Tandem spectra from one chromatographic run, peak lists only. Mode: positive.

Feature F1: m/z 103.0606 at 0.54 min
103.0611 <100> / 97.0371 <15> / 88.0296 <9> / 87.0501 <4> / 85.0360 <3>

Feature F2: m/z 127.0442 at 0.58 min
127.0440 <100> / 84.9661 <46> / 98.9906 <20> / 84.9226 <10>

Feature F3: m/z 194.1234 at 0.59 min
194.1212 <100> / 84.9651 <12> / 190.9605 <12> / 154.9501 <9> / 168.9880 <8> / 180.9200 <7> / 184.9153 <6> / 100.0274 <6> / 135.0411 <5> / 158.0937 <5>

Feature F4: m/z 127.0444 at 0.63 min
127.0437 <100> / 84.9659 <66> / 102.9742 <26> / 98.9914 <16> / 116.9726 <13> / 99.0091 <12> / 102.9430 <9> / 120.9958 <7> / 109.1068 <6> / 84.0490 <6>

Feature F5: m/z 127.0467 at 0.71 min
84.9680 <100> / 127.0445 <72> / 110.0394 <11> / 98.9921 <10> / 84.0614 <9> / 103.9776 <7>

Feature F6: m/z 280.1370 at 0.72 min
136.0806 <100> / 116.0757 <95> / 150.0620 <61> / 104.0583 <34> / 133.0373 <21> / 137.0915 <17> / 280.1404 <15> / 117.0844 <14> / 262.0567 <13> / 216.0687 <11> / 152.0544 <11> / 134.0492 <10> / 130.0536 <10> / 84.0501 <9> / 204.9935 <9> / 172.9572 <8> / 219.0724 <8> / 123.0527 <8> / 231.1063 <8> / 214.0698 <8> / 86.0162 <7> / 147.0585 <7> / 256.8068 <7> / 242.1475 <7> / 151.0655 <7> / 208.9143 <6> / 111.1235 <6> / 194.9919 <6>

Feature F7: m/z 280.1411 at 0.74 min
136.0810 <100> / 116.0754 <84> / 150.0584 <40> / 84.0504 <24> / 119.0575 <23> / 104.0538 <20> / 133.0389 <16> / 137.0852 <11> / 243.1340 <10> / 168.0672 <9> / 224.9151 <9> / 120.0592 <8> / 262.0810 <8> / 131.0223 <7> / 175.1846 <7> / 149.0197 <7> / 201.0023 <7> / 220.0721 <7> / 97.1091 <6> / 113.0660 <6> / 238.9399 <6> / 121.0668 <6> / 216.1029 <6> / 234.1193 <6> / 83.0931 <5> / 131.0058 <5> / 238.0410 <5> / 181.9857 <5>

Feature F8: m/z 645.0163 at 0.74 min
436.2324 <100> / 491.4719 <92> / 460.9529 <87> / 245.0045 <74> / 417.9258 <72> / 518.9987 <67> / 285.0814 <64> / 449.4910 <64> / 454.9280 <64> / 569.0425 <64> / 337.1165 <61> / 403.9585 <59> / 409.9743 <59> / 468.0733 <59> / 561.5250 <59> / 204.0860 <56> / 316.0841 <56> / 305.9275 <49> / 482.4293 <49> / 529.5095 <49> / 632.1883 <49> / 489.9584 <46> / 573.1250 <46> / 602.0278 <46> / 361.8674 <44> / 376.9669 <44> / 335.0954 <41> / 422.0823 <41>

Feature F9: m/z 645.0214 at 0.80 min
232.9201 <100> / 375.9692 <100> / 488.0864 <100> / 570.8342 <100> / 328.1057 <94> / 642.0092 <88> / 365.1931 <84> / 549.5190 <84> / 303.1456 <81> / 351.4283 <81> / 453.3847 <81> / 539.8556 <81> / 283.1904 <78> / 492.5800 <78> / 266.9760 <75> / 462.4696 <75> / 384.9199 <72> / 386.9572 <69> / 537.0684 <69> / 537.4086 <69> / 541.8936 <69> / 510.4264 <66> / 170.0422 <62> / 498.4998 <62> / 292.0064 <59> / 438.8860 <59> / 460.9608 <59> / 223.9011 <56>

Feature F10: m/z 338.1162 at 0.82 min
127.0495 <100> / 115.0595 <68> / 264.0284 <68> / 320.8992 <66> / 336.1334 <66> / 120.0866 <63> / 195.0854 <63> / 331.2233 <61> / 309.0488 <59> / 242.9441 <56> / 291.1274 <56> / 323.0699 <54> / 174.9029 <46> / 262.1275 <46> / 314.9957 <46> / 321.2102 <46> / 323.1221 <46> / 149.0241 <44> / 335.0086 <44> / 223.0093 <39> / 245.0579 <39> / 302.0580 <39> / 332.2182 <39>

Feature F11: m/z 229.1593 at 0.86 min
116.0763 <100> / 229.1599 <69> / 86.1029 <26> / 186.9611 <23> / 207.0311 <11> / 184.0524 <8> / 222.9842 <8> / 135.0163 <8> / 204.9738 <8> / 175.1129 <8> / 173.0813 <7> / 202.9910 <7> / 203.0181 <7> / 116.0437 <6> / 97.9953 <6> / 117.0760 <6> / 136.9955 <6> / 114.9725 <5> / 126.0615 <5> / 107.9583 <5> / 120.0852 <5> / 163.0333 <5> / 185.1672 <5> / 85.1081 <5> / 114.0988 <5> / 208.9724 <5> / 146.9669 <5> / 183.1174 <5>

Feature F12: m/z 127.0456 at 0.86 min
84.9666 <100> / 127.0444 <62> / 83.0478 <9> / 84.0524 <8> / 109.0688 <8> / 97.0347 <7> / 98.9894 <7> / 118.0452 <7> / 85.0353 <6>

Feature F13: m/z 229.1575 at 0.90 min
116.0762 <100> / 86.1031 <49> / 229.1568 <41> / 211.1437 <13> / 161.0170 <12> / 175.0601 <11> / 183.9991 <9> / 133.0204 <8> / 132.1085 <8> / 218.9895 <7> / 162.0144 <7> / 205.0092 <7> / 225.0323 <7> / 116.9788 <6> / 123.1224 <6> / 102.0614 <6> / 118.0816 <6> / 131.0066 <6> / 118.1003 <5>

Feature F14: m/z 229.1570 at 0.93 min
116.0757 <100> / 229.1573 <87> / 86.1038 <65> / 213.9953 <16> / 186.9633 <15> / 96.0115 <10> / 188.0285 <10> / 201.0134 <10> / 201.1231 <9> / 175.1229 <9> / 219.0255 <9> / 147.0839 <8> / 165.9320 <8> / 179.9675 <8> / 192.0815 <8> / 210.1198 <8> / 133.0240 <7> / 191.0228 <7> / 121.0711 <7> / 89.0664 <7> / 105.9355 <6> / 188.0730 <6> / 195.0429 <6> / 201.1660 <6> / 202.9137 <6> / 87.1059 <5> / 189.0907 <5> / 132.1033 <5>

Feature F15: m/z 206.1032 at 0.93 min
188.0750 <100> / 146.0636 <29> / 159.0957 <11> / 118.0698 <10> / 189.0788 <10> / 144.0859 <8> / 170.0634 <5> / 132.0833 <4> / 147.0708 <4>

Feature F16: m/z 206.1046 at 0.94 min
188.0747 <100> / 146.0650 <50> / 118.0717 <15> / 189.0767 <13> / 159.0952 <12> / 144.0837 <10> / 170.0645 <8> / 132.0870 <8> / 142.0730 <6> / 147.0710 <5> / 143.0773 <5> / 115.0611 <4>

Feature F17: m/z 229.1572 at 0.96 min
116.0768 <100> / 229.1588 <69> / 86.1033 <68> / 186.9601 <14> / 200.0304 <10> / 165.0182 <9> / 191.0010 <9> / 207.1412 <9> / 195.0249 <8> / 181.9570 <8> / 164.0066 <7> / 219.0536 <7> / 111.0840 <7> / 117.0739 <7> / 163.9276 <6> / 128.9540 <6> / 132.0860 <6> / 216.1528 <6> / 205.0275 <6> / 132.1087 <6> / 84.0500 <5> / 101.9442 <5> / 183.1364 <5> / 195.0021 <5> / 196.1200 <5> / 205.9995 <5> / 163.9480 <5> / 186.9382 <5>

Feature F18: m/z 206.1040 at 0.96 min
188.0746 <100> / 146.0650 <43> / 118.0710 <14> / 189.0779 <11> / 132.0863 <11> / 144.0849 <10> / 159.0957 <7> / 170.0624 <4> / 142.0714 <4> / 143.0778 <3>

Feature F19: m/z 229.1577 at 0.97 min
229.1582 <100> / 116.0760 <72> / 86.1033 <71> / 145.9355 <9> / 167.0804 <9> / 223.0382 <8> / 182.9994 <7> / 164.0034 <7> / 176.0039 <7> / 171.1100 <7> / 200.9530 <6> / 85.9489 <6> / 185.1602 <6> / 195.0721 <6> / 128.9438 <5> / 154.9364 <4> / 211.1850 <4>

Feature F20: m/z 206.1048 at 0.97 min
188.0749 <100> / 146.0650 <33> / 189.0791 <16> / 118.0712 <14> / 144.0872 <8> / 159.0964 <8> / 115.0609 <7> / 147.0682 <6> / 142.0698 <5> / 170.0657 <5> / 143.0769 <4> / 145.0891 <3>

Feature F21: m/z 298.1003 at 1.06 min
136.0686 <100> / 298.1023 <27> / 257.2520 <15> / 250.9435 <11> / 137.0750 <10> / 233.9791 <8> / 127.9818 <8> / 288.9559 <7> / 258.2624 <7> / 158.9291 <6> / 153.9928 <6> / 210.9013 <5> / 253.2553 <5> / 292.8773 <5> / 239.2438 <5> / 246.0438 <5> / 111.0413 <5> / 119.0417 <5> / 148.9971 <5> / 168.8577 <5> / 198.9983 <5> / 259.9318 <5> / 83.0594 <5> / 165.0596 <5> / 179.9503 <5> / 256.2599 <5> / 288.9362 <5> / 185.9602 <4>

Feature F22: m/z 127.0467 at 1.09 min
127.0434 <100> / 84.9665 <74> / 98.9897 <6> / 85.9671 <5> / 102.9800 <5>

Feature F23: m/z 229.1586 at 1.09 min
229.1584 <100> / 116.0778 <71> / 86.1031 <56> / 87.1072 <22> / 163.9440 <9> / 116.0524 <8> / 145.9343 <6> / 217.9960 <6> / 180.0231 <6> / 198.0461 <6> / 218.9600 <6> / 119.9555 <5> / 181.9525 <5> / 201.0117 <5> / 204.9701 <5> / 214.9451 <5> / 120.0844 <5> / 198.1412 <5> / 177.0119 <4>

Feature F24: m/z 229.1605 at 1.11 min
116.0768 <100> / 229.1571 <93> / 86.1031 <34> / 186.9616 <9> / 86.0859 <7> / 164.9658 <6> / 213.9610 <5> / 219.0300 <5> / 216.9818 <5> / 190.9956 <4> / 226.0331 <4> / 116.0094 <4> / 172.0184 <4> / 206.8989 <3> / 122.9219 <3> / 183.0189 <3> / 183.8702 <3>

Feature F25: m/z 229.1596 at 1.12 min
229.1588 <100> / 116.0779 <74> / 86.1025 <30> / 117.0813 <8> / 199.0704 <5> / 149.0644 <5> / 183.1143 <4> / 187.9931 <4> / 204.9456 <3> / 186.9795 <3> / 189.0124 <3> / 213.0438 <3> / 204.9692 <3> / 147.0491 <3>

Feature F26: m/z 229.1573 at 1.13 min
229.1577 <100> / 116.0765 <96> / 86.1027 <51> / 117.0807 <21> / 214.1459 <9> / 168.1069 <8> / 214.9849 <8> / 104.0333 <7> / 181.9558 <7> / 185.9230 <7> / 139.0933 <7> / 87.1038 <7> / 204.9661 <7> / 202.0203 <6> / 207.0211 <6> / 116.0451 <6> / 123.1187 <5> / 136.9407 <5> / 205.0139 <5>

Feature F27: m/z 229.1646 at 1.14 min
116.0775 <100> / 86.1024 <59> / 181.9552 <11> / 125.0102 <8> / 132.1036 <7> / 87.0976 <7> / 115.0753 <7> / 186.9671 <6> / 103.0819 <5> / 130.0710 <5> / 117.0790 <5> / 151.1536 <5> / 170.0415 <5> / 199.9463 <5> / 196.9493 <5> / 225.0862 <4> / 125.9632 <4>

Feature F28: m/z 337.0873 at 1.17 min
331.2111 <100> / 182.0961 <83> / 185.0154 <79> / 148.1558 <70> / 271.9936 <66> / 220.0291 <64> / 255.8841 <62> / 148.0488 <60> / 334.1633 <60> / 213.8635 <57> / 239.0600 <53> / 275.9855 <51> / 184.0175 <49> / 269.0692 <47> / 277.8902 <47> / 258.9893 <45> / 261.0309 <45> / 264.9991 <43> / 235.1080 <36>

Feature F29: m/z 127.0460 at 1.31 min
127.0432 <100> / 84.9668 <92> / 95.0522 <11> / 115.0363 <11> / 100.0339 <9> / 102.9767 <8> / 110.9871 <8> / 82.0485 <8> / 82.0715 <6>

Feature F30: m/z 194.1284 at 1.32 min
135.0506 <100> / 170.9807 <74> / 141.9823 <39> / 175.1507 <37> / 146.9758 <36> / 164.9910 <36> / 174.9815 <22>

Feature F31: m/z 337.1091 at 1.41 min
337.1061 <100> / 313.2110 <10> / 318.9580 <9> / 302.9441 <9> / 127.0629 <8> / 332.9218 <7> / 192.0361 <7> / 219.0388 <7> / 286.9772 <7> / 266.8729 <6> / 188.0374 <6> / 335.1881 <6> / 217.0587 <6> / 317.0802 <6> / 249.0342 <5> / 297.0323 <5> / 165.0929 <5> / 313.9312 <4> / 331.2050 <4>

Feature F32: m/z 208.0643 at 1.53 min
162.0614 <100> / 208.0615 <59> / 190.0539 <48> / 163.0637 <12> / 143.9961 <10> / 184.9932 <10> / 145.0547 <9> / 201.0444 <8> / 176.0546 <8> / 151.0795 <8> / 173.9744 <7> / 196.1400 <7> / 84.9645 <6> / 86.0996 <6> / 177.0322 <6> / 125.9951 <6> / 186.9700 <6> / 109.9734 <5> / 127.0067 <5> / 144.0443 <5> / 159.0376 <5>

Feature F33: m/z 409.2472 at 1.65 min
409.2498 <100> / 215.1393 <43> / 126.0593 <31> / 312.1915 <22> / 216.1442 <15> / 196.1214 <10> / 386.9098 <8> / 328.1220 <7> / 167.1188 <7> / 169.0247 <7> / 386.1731 <6> / 275.0863 <6> / 204.0910 <6> / 338.2089 <6> / 203.0520 <5> / 207.0604 <5> / 340.2281 <5> / 336.0568 <5> / 362.2561 <5> / 383.1066 <5> / 195.1115 <4> / 242.0387 <4> / 313.1994 <4> / 333.0166 <4> / 337.2127 <4> / 293.1125 <4> / 314.6686 <4> / 317.1303 <4>

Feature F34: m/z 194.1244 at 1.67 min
135.0517 <100> / 136.0462 <40> / 130.0256 <38> / 99.1277 <33> / 172.0317 <32> / 82.9406 <29> / 172.9988 <24> / 176.0401 <22> / 176.1410 <22> / 189.0002 <20> / 134.0121 <17> / 164.9918 <17> / 85.9528 <16>

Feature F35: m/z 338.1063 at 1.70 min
331.2236 <100> / 120.0169 <64> / 290.1152 <64> / 316.1291 <64> / 271.0023 <57> / 319.9405 <57> / 130.0743 <49> / 176.0792 <49> / 282.0085 <47> / 314.8836 <47> / 262.0278 <45> / 317.3274 <45> / 221.0292 <43> / 300.0140 <41> / 248.8494 <40> / 266.9771 <40> / 267.9788 <38> / 298.9884 <38> / 303.1402 <38> / 296.0698 <36> / 336.1244 <36> / 336.1573 <34> / 334.8880 <32> / 172.9434 <30> / 323.2263 <30>

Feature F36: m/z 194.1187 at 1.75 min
194.1208 <100> / 135.0492 <15> / 153.1474 <11> / 170.2144 <10> / 126.0498 <9> / 171.0489 <8> / 177.0318 <8> / 170.9685 <7> / 169.9875 <5> / 172.9767 <5> / 128.0320 <5> / 140.9878 <5>

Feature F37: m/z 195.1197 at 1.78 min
135.0492 <100> / 170.9807 <23> / 158.0170 <19> / 150.0247 <15> / 155.0179 <15> / 155.0741 <14> / 174.0413 <14> / 149.1358 <13> / 189.9722 <13> / 136.9376 <13> / 192.0222 <12> / 147.9790 <11> / 157.0339 <11> / 98.9934 <11> / 169.0804 <11>

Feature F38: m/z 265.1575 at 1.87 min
265.1577 <100> / 177.0569 <93> / 178.0607 <24> / 145.0353 <14> / 248.1174 <10> / 166.0882 <8> / 213.9731 <8> / 243.0220 <8> / 262.0176 <8> / 110.0784 <7> / 112.9973 <7> / 149.0650 <7> / 193.0200 <6> / 181.0183 <6> / 167.0957 <5> / 89.1130 <5> / 117.0813 <5> / 191.0190 <5> / 116.0772 <5> / 195.0683 <5> / 263.1405 <5> / 247.1578 <4> / 171.0250 <4> / 219.0210 <4>

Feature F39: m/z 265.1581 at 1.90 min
177.0571 <100> / 265.1571 <98> / 178.0638 <29> / 145.0325 <24> / 248.1328 <21> / 166.0889 <16> / 84.0524 <14> / 120.0839 <12> / 146.0320 <12> / 212.9527 <10> / 235.9645 <10> / 223.1204 <10> / 193.0201 <9> / 249.9895 <9> / 116.0745 <8> / 89.0334 <7> / 172.9948 <7> / 237.0327 <7> / 246.1022 <7> / 229.1248 <7> / 149.0216 <7> / 87.0875 <6> / 134.0370 <6> / 179.0688 <6> / 95.0924 <6> / 220.9089 <6> / 89.1131 <6> / 246.2064 <6>

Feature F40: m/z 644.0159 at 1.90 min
644.0114 <100> / 576.9322 <13> / 183.1161 <11> / 270.8846 <10> / 368.6822 <10> / 522.5964 <9> / 598.9236 <9> / 168.0670 <8> / 303.0253 <8> / 493.9343 <8> / 519.5348 <8> / 617.0806 <8> / 236.9673 <7> / 373.7973 <7> / 629.1960 <7> / 566.0051 <7> / 474.5027 <7> / 549.2127 <7> / 583.2280 <7> / 366.1360 <6> / 513.4225 <6> / 556.0960 <6> / 641.0051 <6> / 476.9609 <6> / 602.7446 <6> / 168.0156 <6> / 215.0315 <6> / 264.7406 <6>

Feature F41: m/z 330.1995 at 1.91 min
183.1540 <100> / 86.1022 <86> / 211.1469 <75> / 156.0802 <67> / 274.1546 <60> / 294.1864 <45> / 215.1448 <39> / 110.0750 <35> / 312.1979 <29> / 98.0677 <24> / 255.1541 <23> / 214.1792 <20> / 212.1490 <18> / 225.0495 <18> / 225.1326 <16> / 278.0378 <16> / 151.0311 <16> / 222.9490 <16> / 315.1523 <16> / 159.0912 <15> / 275.1598 <15> / 211.1224 <15> / 126.0599 <14> / 188.0530 <14> / 233.9977 <14> / 195.0797 <13> / 221.1446 <13> / 126.0449 <13>

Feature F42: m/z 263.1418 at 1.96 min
116.0759 <100> / 120.0870 <79> / 121.0885 <14> / 93.0769 <10> / 170.0688 <10> / 249.0874 <10> / 103.0656 <9> / 243.1096 <9> / 257.0261 <8> / 204.1120 <8> / 258.9416 <7> / 215.0175 <7> / 186.8936 <7> / 250.1028 <7> / 82.0714 <6> / 203.1732 <6> / 232.9843 <6> / 177.0578 <6> / 117.0738 <5> / 105.0788 <5> / 183.0258 <5> / 240.9962 <5> / 173.0017 <5> / 182.9990 <5> / 194.9885 <5>

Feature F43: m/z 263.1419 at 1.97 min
116.0769 <100> / 120.0855 <74> / 263.1427 <74> / 260.0395 <13> / 120.0634 <12> / 191.0098 <10> / 218.1254 <9> / 158.9724 <9> / 156.0831 <8> / 196.1035 <8> / 140.8996 <7> / 159.0975 <7> / 156.9690 <7> / 172.9571 <7> / 167.0187 <6> / 242.9091 <6> / 121.0930 <6> / 204.8555 <6> / 239.0294 <5>

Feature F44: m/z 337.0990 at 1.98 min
331.2184 <100> / 309.9643 <41> / 271.9396 <39> / 223.2508 <37> / 187.0148 <33> / 314.2080 <31> / 207.0715 <29> / 230.1078 <29> / 252.0194 <29> / 147.0487 <28> / 252.9410 <28> / 280.9387 <28> / 120.0855 <27> / 130.0718 <27> / 186.9732 <25> / 335.1659 <25> / 243.0014 <24> / 278.0526 <24> / 272.0428 <23> / 285.1107 <23> / 290.9005 <23> / 335.2231 <22> / 132.0018 <20> / 281.0060 <20> / 144.8287 <19> / 311.1887 <19> / 313.2057 <19>

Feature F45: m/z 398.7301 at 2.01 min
398.7291 <100> / 251.1522 <52> / 223.1605 <27> / 156.0822 <21> / 110.0783 <12> / 377.0063 <12> / 367.0002 <8> / 252.1625 <6> / 391.2359 <6> / 224.1623 <6> / 337.1064 <5> / 126.0634 <4> / 151.9850 <4> / 352.1982 <4> / 354.0879 <4> / 373.2316 <4> / 346.9937 <4> / 193.1027 <3> / 274.1671 <3> / 241.1378 <3> / 255.1442 <3> / 195.1274 <3> / 377.9912 <3> / 356.8908 <3> / 397.1917 <3> / 294.1836 <2> / 388.0733 <2> / 178.1395 <2>

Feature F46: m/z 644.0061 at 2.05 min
644.0153 <100> / 204.0937 <10> / 330.1879 <9> / 642.0081 <9> / 215.0281 <9> / 462.2605 <8> / 493.1159 <8> / 324.8987 <8> / 379.0541 <8> / 582.8603 <8> / 505.3155 <8> / 550.8566 <8> / 552.6065 <8> / 562.0059 <8> / 622.0266 <8> / 516.8166 <7> / 521.9504 <7> / 538.7915 <7> / 387.4236 <7> / 430.0035 <7> / 540.0733 <7> / 361.1142 <7> / 443.3422 <7> / 513.4297 <7> / 601.9626 <6> / 473.0028 <6> / 508.2978 <6> / 610.3112 <6>

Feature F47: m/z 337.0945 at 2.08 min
245.0004 <100> / 331.2179 <82> / 302.9684 <80> / 275.0258 <64> / 308.9611 <62> / 270.9756 <60> / 284.9179 <60> / 201.9929 <58> / 132.0536 <51> / 168.9700 <51> / 169.0187 <51> / 304.9850 <51> / 311.1299 <51> / 291.9971 <49> / 156.0763 <47> / 167.0234 <47> / 290.8935 <44> / 195.0236 <42> / 208.0676 <42> / 177.1150 <38> / 314.1831 <38> / 318.1392 <38> / 321.2071 <38> / 84.0508 <36> / 285.0596 <36> / 296.9938 <36> / 162.9218 <35> / 201.0163 <35>

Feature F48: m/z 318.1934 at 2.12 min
318.1973 <100> / 85.0356 <23> / 259.1274 <12> / 111.0830 <12> / 157.0948 <11> / 219.0243 <11> / 129.0979 <10> / 217.0435 <10> / 117.0696 <9> / 166.9706 <8> / 230.1071 <8> / 245.1201 <8> / 282.9403 <8> / 283.0842 <8> / 208.1172 <8> / 138.0972 <7> / 243.8846 <7> / 114.1088 <7> / 189.1355 <7> / 227.1857 <7> / 149.0664 <7> / 185.1277 <6> / 201.1264 <6> / 278.9085 <6> / 301.0713 <6> / 150.0614 <6> / 175.0961 <6> / 272.9262 <6>

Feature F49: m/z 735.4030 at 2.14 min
371.1925 <100> / 735.4031 <69> / 274.1413 <33> / 294.1830 <29> / 169.1043 <26> / 372.2018 <19> / 266.1896 <15> / 664.3584 <15> / 567.8419 <14> / 371.1607 <13> / 403.9502 <12> / 631.9612 <11> / 266.1501 <10> / 563.9509 <10> / 267.1523 <10> / 392.1735 <10> / 457.0405 <10> / 542.0401 <9> / 646.9654 <9> / 675.1326 <9> / 388.1667 <9> / 498.2788 <9> / 640.9794 <9> / 660.3823 <9> / 274.1690 <8> / 424.8386 <8> / 434.2730 <8> / 461.9154 <8>

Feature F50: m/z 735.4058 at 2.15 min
735.4029 <100> / 371.1935 <59> / 266.1505 <35> / 372.1984 <20> / 141.1106 <12> / 337.2258 <12> / 274.1398 <9> / 664.3631 <9> / 353.1843 <7> / 518.7570 <6> / 204.0927 <6> / 365.2124 <6> / 604.9715 <5> / 462.2775 <5> / 169.0995 <5> / 265.1642 <5> / 278.1696 <5> / 550.0244 <5> / 664.1054 <5> / 126.0599 <5> / 238.0657 <4> / 429.6500 <4> / 504.1048 <4> / 570.8895 <4> / 169.0842 <4> / 558.2333 <4> / 678.1401 <4> / 732.2952 <4>

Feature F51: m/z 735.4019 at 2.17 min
735.4058 <100> / 371.1918 <60> / 169.1020 <24> / 274.1466 <13> / 365.2282 <12> / 294.1841 <10> / 197.1330 <9> / 266.1484 <7> / 275.1572 <6> / 434.2744 <6> / 465.4528 <6> / 408.9326 <6> / 217.1218 <6> / 582.4197 <6> / 536.9982 <5> / 564.2245 <5> / 638.2229 <5> / 667.6312 <5> / 683.6874 <5> / 691.4987 <5> / 181.0944 <5> / 371.1366 <5> / 452.2625 <5> / 669.7903 <5> / 167.1278 <4> / 263.1312 <4> / 389.3654 <4> / 394.0113 <4>

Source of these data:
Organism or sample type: Homo sapiens
MS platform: impact
Sample: method: C18 reverse phase, ESI positive, Maxis Impact HD; clinical group: healthy; time: day 2; extract: ethanol-water (9:1); material: feces
Title: Malawi Legume Study
Tags: Stool, metabolomics
